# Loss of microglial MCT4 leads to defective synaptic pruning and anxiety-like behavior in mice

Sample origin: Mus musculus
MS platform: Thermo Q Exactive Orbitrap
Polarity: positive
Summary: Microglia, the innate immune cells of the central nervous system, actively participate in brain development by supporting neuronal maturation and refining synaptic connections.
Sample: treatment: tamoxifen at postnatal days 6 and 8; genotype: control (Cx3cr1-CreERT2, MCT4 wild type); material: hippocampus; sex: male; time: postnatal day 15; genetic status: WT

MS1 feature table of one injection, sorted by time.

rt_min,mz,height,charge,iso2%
3.11,774.544,5.9e4,-,-
3.11,84.045,5.1e4,-,-
3.11,122.925,4.1e4,-,-
3.11,79.990,4.0e4,-,-
3.11,86.097,3.7e4,-,-
3.11,102.091,2.8e4,-,-
3.11,84.058,2.0e4,-,-
3.11,84.619,1.7e4,-,-
3.11,274.274,1.7e4,1,-
3.11,663.454,1.0e4,-,-
3.11,152.022,9.5e3,-,-
3.11,258.900,8.9e3,-,-
3.11,84.506,8.4e3,-,-
3.11,187.127,7.8e3,-,-
3.11,122.547,7.7e3,-,-
3.11,112.018,6.4e3,-,-
3.11,454.293,5.9e3,-,-
3.11,81.505,5.9e3,-,-
3.11,375.215,5.5e3,-,-
3.11,94.065,5.0e3,-,-
3.11,773.531,4.8e3,-,-
3.11,101.075,4.7e3,-,-
3.11,666.605,4.7e3,-,-
3.11,144.988,4.6e3,-,-
3.11,84.284,4.5e3,-,-
3.11,100.076,4.3e3,-,-
3.11,81.617,4.2e3,-,-
3.11,111.039,4.0e3,-,-
3.11,643.589,3.6e3,-,-
3.11,680.481,3.5e3,1,-
3.11,399.326,3.4e3,-,-
3.11,151.123,3.3e3,-,-
3.11,189.053,3.2e3,-,-
3.11,84.911,3.1e3,-,-
3.11,410.849,3.0e3,-,-
3.11,198.128,2.9e3,-,-
3.11,685.437,2.7e3,-,-
3.11,772.584,2.7e3,-,-
3.11,87.836,2.7e3,-,-
3.11,85.505,2.6e3,-,-
3.11,130.050,2.6e3,-,-
3.11,393.741,2.5e3,-,-
3.11,234.170,2.4e3,-,-
3.11,174.938,2.4e3,-,-
3.11,226.952,2.4e3,-,-
3.11,184.069,2.2e3,-,-
3.11,172.153,4.3e3,-,-
3.11,213.983,2.5e3,-,-
3.12,110.522,5.5e3,-,-
3.13,379.300,2.3e3,-,-
3.13,701.410,2.3e3,-,-
3.14,100.063,7.9e3,-,-
3.15,140.082,2.7e4,-,-
3.15,179.093,1.5e4,-,-
3.15,365.321,7.9e3,1,-
3.16,330.247,2.4e3,-,-
3.17,381.316,2.6e4,1,-
3.17,100.063,2.3e4,-,-
3.17,85.040,2.1e4,-,-
3.17,72.068,8.7e3,-,-
3.17,88.112,5.6e3,-,-
3.17,118.123,3.9e3,-,-
3.17,84.911,3.0e3,-,-
3.18,146.981,5.2e5,-,-
3.18,170.097,4.1e5,1,1
3.18,124.087,2.1e5,-,-
3.18,153.139,1.3e5,-,-
3.18,114.066,9.4e4,1,-
3.18,104.107,9.0e4,-,-
3.18,74.071,8.4e4,-,-
3.18,122.925,4.3e4,-,-
3.18,776.559,4.1e4,-,-
3.18,86.097,4.1e4,-,-
3.18,171.149,4.1e4,-,-
3.18,79.990,3.8e4,-,-
3.18,775.548,3.1e4,-,-
3.18,103.955,3.0e4,-,-
3.18,74.097,2.6e4,-,-
3.18,73.029,2.0e4,-,-
3.18,522.356,1.9e4,-,-
3.18,213.147,1.3e4,1,-
3.18,136.022,1.2e4,1,-
3.18,274.873,1.1e4,-,-
3.18,137.046,1.0e4,-,-
3.18,106.951,9.5e3,-,-
3.18,102.066,9.0e3,-,-
3.18,90.065,8.5e3,-,-
3.18,290.847,8.2e3,-,-
3.18,258.900,7.3e3,-,-
3.18,124.923,7.0e3,-,-
3.18,206.886,6.6e3,-,-
3.18,375.215,6.0e3,-,-
3.18,807.573,5.8e3,-,-
3.18,190.912,5.8e3,-,-
3.18,301.285,5.8e3,-,-
3.18,138.058,5.6e3,-,-
3.18,84.284,4.5e3,-,-
3.18,90.177,3.8e3,-,-
3.18,155.155,3.6e3,-,-
3.18,132.048,3.3e3,-,-
3.18,99.055,3.3e3,-,-
3.18,84.731,3.3e3,-,-
3.18,426.823,3.2e3,-,-
3.18,830.570,2.8e3,-,-
3.18,342.861,2.7e3,-,-
3.18,98.071,2.4e3,-,-
3.18,186.981,2.3e3,-,-
3.18,349.257,2.3e3,-,-
3.19,102.074,3.1e4,1,-
3.19,118.086,2.3e4,1,-
3.19,111.020,1.5e4,-,-
3.19,80.050,6.4e3,-,-
3.19,101.068,4.8e3,-,-
3.19,217.105,3.8e3,-,-
3.19,112.087,3.0e3,-,-
3.19,226.159,2.9e3,-,-
3.19,716.523,2.8e3,-,-
3.19,276.872,2.5e3,-,-
3.19,797.587,2.5e3,-,-
3.20,112.021,2.9e3,-,-
3.20,422.384,2.4e3,-,-
3.21,385.347,1.3e4,-,-
3.21,367.337,9.1e3,1,-
3.22,383.314,2.3e3,-,-
3.24,100.063,4.6e4,-,-
3.24,85.040,4.5e4,-,-
3.24,365.321,1.1e4,1,-
3.24,89.507,4.4e3,-,-
3.28,105.042,7.2e5,-,-
3.28,404.151,7.1e3,1,-
3.28,138.058,6.1e3,-,-
3.28,120.048,4.8e3,-,-
3.28,86.096,3.7e4,-,-
3.28,79.990,3.1e4,-,-
3.28,106.951,1.0e4,-,-
3.28,110.060,5.8e3,-,-
3.28,104.071,4.4e3,-,-
3.29,284.295,8.8e4,1,-
3.29,325.322,5.6e3,-,-
3.29,117.110,4.0e3,-,-
3.29,85.393,3.2e3,-,-
3.29,566.551,3.1e3,-,-
3.29,69.046,3.1e3,-,-
3.30,146.981,4.8e5,-,-
3.30,170.097,4.0e5,-,-
3.30,84.044,5.8e4,-,-
3.30,132.077,3.9e4,1,-
3.30,74.097,2.4e4,1,-
3.30,89.069,2.2e4,-,-
3.30,770.511,1.6e4,1,-
3.30,530.324,8.9e3,1,-
3.30,786.507,7.0e3,-,-
3.30,344.213,6.8e3,-,-
3.30,797.530,6.3e3,-,-
3.30,230.248,5.8e3,-,-
3.30,86.950,5.6e3,-,-
3.30,90.065,5.3e3,-,-
3.30,789.525,4.7e3,-,-
3.30,123.055,4.1e3,-,-
3.30,385.179,3.5e3,-,-
3.30,81.505,3.5e3,-,-
3.30,480.309,3.3e3,-,-
3.30,184.112,3.3e3,-,-
3.30,89.507,3.2e3,-,-
3.30,93.057,3.1e3,-,-
3.30,732.609,3.0e3,-,-
3.30,790.623,3.0e3,-,-
3.30,224.128,2.6e3,-,-
3.30,125.084,2.5e3,-,-
3.30,87.062,2.5e3,-,-
3.30,84.284,2.5e3,-,-
3.30,81.617,2.4e3,-,-
3.30,87.398,2.4e3,-,-
3.31,310.311,6.5e4,1,-
3.31,80.948,4.6e4,-,-
3.31,102.091,4.0e4,-,-
3.31,84.057,1.1e4,-,-
3.31,342.337,7.8e3,-,-
3.31,88.112,6.3e3,-,-
3.31,120.081,3.2e3,-,-
3.31,358.835,2.6e3,-,-
3.31,298.347,2.6e3,-,-
3.31,342.861,2.5e3,-,-
3.31,90.055,2.5e3,-,-
3.33,332.295,4.9e3,-,-
3.33,90.977,7.6e4,-,-
3.33,99.055,4.3e4,-,-
3.33,117.066,5.7e3,-,-
3.33,120.056,5.5e3,-,-
3.33,112.051,2.3e3,-,-
3.33,86.060,2.2e3,-,-
3.35,113.071,1.3e5,-,-
3.35,81.045,1.2e5,-,-
3.35,85.040,6.1e4,-,-
3.35,140.082,5.0e4,-,-
3.35,72.068,2.2e4,-,-
3.35,179.093,1.5e4,-,-
3.35,71.061,1.5e4,-,-
3.35,95.060,1.5e4,-,-
3.35,84.058,1.4e4,-,-
